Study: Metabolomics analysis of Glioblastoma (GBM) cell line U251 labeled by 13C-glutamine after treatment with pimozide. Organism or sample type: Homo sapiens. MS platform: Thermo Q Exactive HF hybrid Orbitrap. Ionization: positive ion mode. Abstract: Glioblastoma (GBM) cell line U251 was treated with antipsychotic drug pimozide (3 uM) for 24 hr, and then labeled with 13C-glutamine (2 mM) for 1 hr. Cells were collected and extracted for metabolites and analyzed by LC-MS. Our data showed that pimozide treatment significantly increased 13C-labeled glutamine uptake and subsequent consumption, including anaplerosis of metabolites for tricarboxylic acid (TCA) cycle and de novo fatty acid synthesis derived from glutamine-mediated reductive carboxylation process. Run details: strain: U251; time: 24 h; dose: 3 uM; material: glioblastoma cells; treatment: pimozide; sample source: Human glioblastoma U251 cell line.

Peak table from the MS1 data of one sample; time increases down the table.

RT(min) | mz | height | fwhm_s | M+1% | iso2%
6.97 | 697.940 | 2.4e5 | 2 | - | -
6.97 | 649.934 | 2.2e5 | 2 | - | -
6.98 | 541.951 | 4.1e5 | 10 | - | -
6.98 | 656.942 | 2.8e5 | 1 | - | -
6.98 | 826.908 | 2.5e5 | 3 | - | -
6.98 | 66.774 | 1.5e5 | 2 | - | -
6.98 | 582.993 | 6.1e5 | 10 | - | -
6.98 | 488.977 | 2.5e5 | 1 | - | -
6.98 | 512.916 | 8.3e5 | 10 | - | -
6.98 | 588.957 | 2.9e5 | 1 | - | -
6.98 | 718.965 | 5.3e5 | 4 | - | -
6.98 | 392.961 | 2.7e5 | 2 | - | -
6.98 | 474.963 | 2.5e5 | 2 | - | -
6.99 | 173.029 | 1.2e6 | 3 | - | -
6.99 | 151.048 | 1.0e6 | 4 | - | -
6.99 | 758.920 | 6.8e5 | 9 | - | -
6.99 | 256.987 | 5.9e5 | 10 | - | -
6.99 | 840.921 | 3.4e5 | 3 | - | -
6.99 | 724.929 | 2.3e5 | 2 | - | -
6.99 | 683.925 | 2.3e5 | 2 | - | -
6.99 | 159.967 | 3.2e5 | 1 | - | -
6.99 | 338.989 | 2.3e5 | 7 | - | -
7.00 | 153.991 | 6.9e5 | 3 | - | -
7.00 | 714.011 | 3.3e5 | 3 | - | -
7.00 | 303.981 | 2.6e5 | 2 | - | -
7.00 | 327.014 | 2.1e5 | 3 | - | -
7.00 | 453.159 | 8.4e5 | 3 | - | -
7.00 | 646.026 | 6.2e5 | 3 | - | -
7.00 | 521.146 | 2.6e5 | 1 | - | -
7.00 | 664.996 | 2.3e5 | 2 | - | -
7.00 | 660.041 | 3.5e5 | 3 | - | -
7.00 | 524.068 | 3.0e5 | 2 | - | -
7.01 | 110.027 | 4.7e5 | 2 | - | -
7.01 | 175.072 | 3.1e5 | 2 | - | -
7.01 | 82.026 | 2.2e5 | 7 | - | -
7.01 | 699.995 | 2.0e5 | 3 | - | -
7.01 | 169.058 | 1.1e6 | 3 | - | -
7.01 | 134.063 | 4.2e5 | 3 | - | -
7.01 | 280.017 | 2.8e5 | 2 | - | -
7.01 | 153.090 | 2.7e5 | 2 | - | -
7.01 | 197.054 | 3.8e5 | 2 | - | -
7.01 | 105.084 | 2.9e5 | 1 | - | -
7.01 | 505.099 | 2.6e5 | 2 | - | -
7.01 | 617.995 | 2.4e5 | 2 | - | -
7.01 | 510.053 | 1.2e6 | 3 | - | -
7.01 | 187.998 | 1.2e6 | 11 | - | -
7.01 | 369.124 | 1.1e6 | 2 | - | -
7.01 | 173.071 | 9.3e5 | 3 | - | -
7.01 | 442.065 | 9.0e5 | 3 | - | -
7.01 | 151.090 | 7.3e5 | 3 | - | -
7.01 | 550.010 | 7.3e5 | 3 | - | -
7.01 | 451.127 | 6.3e5 | 2 | - | -
7.01 | 190.049 | 5.8e5 | 3 | - | -
7.01 | 592.056 | 5.3e5 | 3 | - | -
7.01 | 632.009 | 5.1e5 | 3 | - | -
7.01 | 519.114 | 4.7e5 | 2 | - | -
7.01 | 468.005 | 4.6e5 | 2 | - | -
7.01 | 406.977 | 3.3e5 | 4 | - | -
7.01 | 341.030 | 3.1e5 | 2 | - | -
7.01 | 273.043 | 3.1e5 | 2 | - | -
7.01 | 198.061 | 2.8e5 | 2 | - | -
7.01 | 345.043 | 2.6e5 | 2 | - | -
7.02 | 400.018 | 9.2e5 | 3 | - | -
7.02 | 147.076 | 9.1e5 | 3 | - | -
7.02 | 130.050 | 5.4e5 | 3 | - | -
7.02 | 176.079 | 2.4e5 | 1 | - | -
7.02 | 347.143 | 2.4e5 | 2 | - | -
7.02 | 78.390 | 2.3e5 | 5 | - | -
7.02 | 437.111 | 8.4e5 | 2 | - | -
7.02 | 294.034 | 3.0e5 | 2 | - | -
7.02 | 533.130 | 2.5e5 | 1 | - | -
7.02 | 578.040 | 1.1e6 | 3 | - | -
7.02 | 91.980 | 6.5e5 | 7 | - | -
7.02 | 362.021 | 3.8e5 | 2 | - | -
7.02 | 277.057 | 2.7e5 | 1 | - | -
7.02 | 259.027 | 2.2e5 | 2 | - | -
7.02 | 348.005 | 3.0e5 | 3 | - | -
7.02 | 728.027 | 2.7e5 | 2 | - | -
7.02 | 61.955 | 1.5e5 | 9 | - | -
7.03 | 242.971 | 7.9e5 | 11 | - | -
7.03 | 800.967 | 2.0e5 | 2 | - | -
7.04 | 772.936 | 6.0e5 | 9 | - | -
7.04 | 445.932 | 2.0e5 | 3 | - | -
7.04 | 433.004 | 1.2e6 | 10 | - | -
7.04 | 704.951 | 1.1e6 | 9 | - | -
7.04 | 405.975 | 1.1e6 | 10 | - | -
7.04 | 650.980 | 7.7e5 | 10 | - | -
7.04 | 744.907 | 4.3e5 | 3 | - | -
7.04 | 786.952 | 4.1e5 | 4 | - | -
7.04 | 391.960 | 8.7e5 | 11 | - | -
7.04 | 473.963 | 7.5e5 | 11 | - | -
7.04 | 323.973 | 9.7e5 | 11 | 35 | -
7.04 | 615.939 | 2.5e5 | 2 | - | -
7.04 | 61.957 | 2.4e5 | 7 | - | -
7.04 | 487.978 | 6.6e5 | 14 | - | -
7.04 | 826.908 | 2.6e5 | 3 | - | -
7.04 | 649.935 | 2.3e5 | 2 | - | -
7.04 | 691.937 | 1.9e5 | 2 | - | -
7.05 | 270.002 | 6.0e5 | 9 | - | -
7.05 | 516.965 | 1.7e5 | 1 | - | -
7.05 | 581.949 | 1.6e5 | 7 | - | -
7.05 | 515.007 | 4.1e5 | 5 | - | -
7.05 | 663.951 | 2.6e5 | 1 | - | -
7.05 | 609.935 | 2.1e5 | 1 | - | -
7.05 | 588.956 | 2.0e5 | 2 | - | -
7.05 | 153.063 | 2.0e5 | 2 | - | -
7.05 | 705.951 | 1.9e5 | 2 | - | -
7.05 | 670.958 | 1.7e5 | 1 | - | -
7.06 | 188.999 | 2.6e5 | 8 | - | -
7.06 | 732.982 | 1.9e5 | 1 | - | -
7.07 | 272.955 | 2.0e5 | 2 | - | -
7.08 | 91.980 | 5.1e5 | 4 | - | -
7.08 | 177.024 | 4.4e5 | 3 | - | -
7.08 | 133.060 | 2.0e5 | 2 | - | -
7.09 | 155.042 | 2.6e5 | 3 | - | -
7.10 | 310.024 | 1.6e5 | 2 | - | -
7.10 | 291.021 | 7.1e5 | 2 | - | -
7.10 | 359.008 | 1.9e5 | 2 | - | -
7.10 | 441.011 | 1.8e5 | 2 | - | -
7.10 | 116.070 | 1.6e5 | 4 | - | -
7.10 | 162.076 | 8.4e5 | 3 | 6 | -
7.10 | 269.039 | 8.4e5 | 3 | - | -
7.10 | 206.040 | 6.0e5 | 2 | - | -
7.10 | 228.021 | 4.5e5 | 2 | - | -
7.10 | 373.024 | 2.6e5 | 2 | - | -
7.10 | 247.057 | 7.0e5 | 2 | - | -
7.10 | 184.058 | 2.6e5 | 2 | - | -
7.11 | 118.061 | 2.3e5 | 3 | - | -
7.11 | 76.039 | 1.0e6 | 1 | - | -
7.11 | 144.065 | 1.8e5 | 2 | - | -
7.12 | 332.096 | 2.7e5 | 2 | - | -
7.12 | 354.076 | 2.1e5 | 3 | - | -
7.12 | 74.096 | 2.1e5 | 6 | - | -
7.12 | 310.113 | 1.7e5 | 2 | - | -
7.13 | 637.961 | 1.6e5 | 4 | - | -
7.13 | 284.009 | 1.2e6 | 3 | - | -
7.13 | 419.985 | 6.5e5 | 4 | - | -
7.13 | 351.996 | 6.3e5 | 3 | 7 | -
7.13 | 433.999 | 4.7e5 | 3 | - | -
7.13 | 501.988 | 4.1e5 | 4 | 24 | -
7.13 | 285.967 | 2.6e5 | 3 | - | -
7.13 | 516.002 | 1.9e5 | 4 | - | -
7.13 | 337.981 | 5.7e5 | 3 | - | -
7.13 | 187.990 | 3.4e5 | 3 | - | -
7.13 | 569.976 | 3.1e5 | 5 | - | -
7.13 | 271.952 | 1.5e5 | 2 | - | -
7.13 | 583.990 | 1.5e5 | 2 | - | -
7.13 | 202.006 | 7.2e5 | 3 | - | -
7.13 | 285.004 | 1.7e5 | 1 | - | -
7.14 | 299.019 | 1.7e5 | 2 | - | -
7.14 | 135.977 | 3.8e5 | 3 | - | -
7.14 | 315.102 | 2.3e5 | 2 | - | -
7.14 | 358.073 | 1.9e5 | 2 | - | -
7.14 | 334.085 | 1.7e5 | 2 | - | -
7.14 | 611.044 | 1.7e5 | 2 | - | -
7.14 | 373.045 | 1.6e5 | 2 | - | -
7.15 | 456.039 | 1.2e6 | 2 | 13 | -
7.15 | 442.023 | 1.0e6 | 2 | 14 | 4
7.15 | 447.040 | 7.5e5 | 2 | - | -
7.15 | 524.027 | 6.0e5 | 2 | 16 | -
7.15 | 529.044 | 4.4e5 | 2 | - | -
7.15 | 510.011 | 3.1e5 | 2 | - | -
7.15 | 366.011 | 2.7e5 | 3 | - | -
7.15 | 390.010 | 2.4e5 | 2 | - | -
7.15 | 368.028 | 2.2e5 | 2 | - | -
7.15 | 592.014 | 2.2e5 | 2 | 18 | -
7.15 | 606.029 | 2.1e5 | 2 | - | -
7.15 | 543.059 | 1.8e5 | 2 | - | -
7.15 | 515.026 | 1.7e5 | 1 | - | -
7.15 | 134.019 | 8.6e5 | 3 | - | -
7.15 | 461.056 | 8.0e5 | 2 | 7 | -
7.15 | 538.042 | 2.3e5 | 2 | 37 | -
7.15 | 597.029 | 1.9e5 | 1 | - | -
7.15 | 312.104 | 1.7e5 | 2 | - | -
7.15 | 311.101 | 1.5e5 | 2 | - | -
7.15 | 216.021 | 1.5e5 | 2 | - | -
7.18 | 198.097 | 1.9e5 | 3 | - | -
7.18 | 301.168 | 1.8e5 | 6 | - | -
7.18 | 383.115 | 2.9e5 | 2 | 11 | -
7.19 | 255.987 | 4.2e5 | 5 | - | -
7.19 | 140.068 | 3.8e5 | 26 | - | -
7.19 | 173.078 | 3.0e5 | 42 | - | -
7.19 | 197.079 | 1.9e5 | 10 | - | -
7.22 | 365.104 | 1.7e5 | 4 | - | -
7.24 | 214.969 | 2.9e5 | 5 | - | -
7.24 | 367.990 | 2.2e5 | 3 | - | -
7.24 | 300.004 | 9.3e5 | 3 | - | -
7.24 | 232.016 | 7.6e5 | 3 | - | -
7.24 | 285.988 | 5.7e5 | 3 | - | -
7.24 | 382.006 | 2.8e5 | 2 | - | -
7.24 | 192.987 | 1.8e5 | 6 | - | -
7.24 | 314.019 | 4.4e5 | 3 | - | -
7.24 | 341.156 | 2.5e5 | 15 | - | -
7.24 | 449.993 | 1.7e5 | 2 | - | -
7.25 | 431.983 | 1.7e5 | 4 | - | -
7.25 | 165.987 | 5.5e5 | 3 | - | -
7.25 | 218.001 | 3.7e5 | 3 | - | -
7.25 | 533.019 | 2.0e5 | 4 | - | -
7.25 | 336.250 | 1.8e5 | 7 | - | -
7.25 | 504.988 | 1.7e5 | 4 | - | -
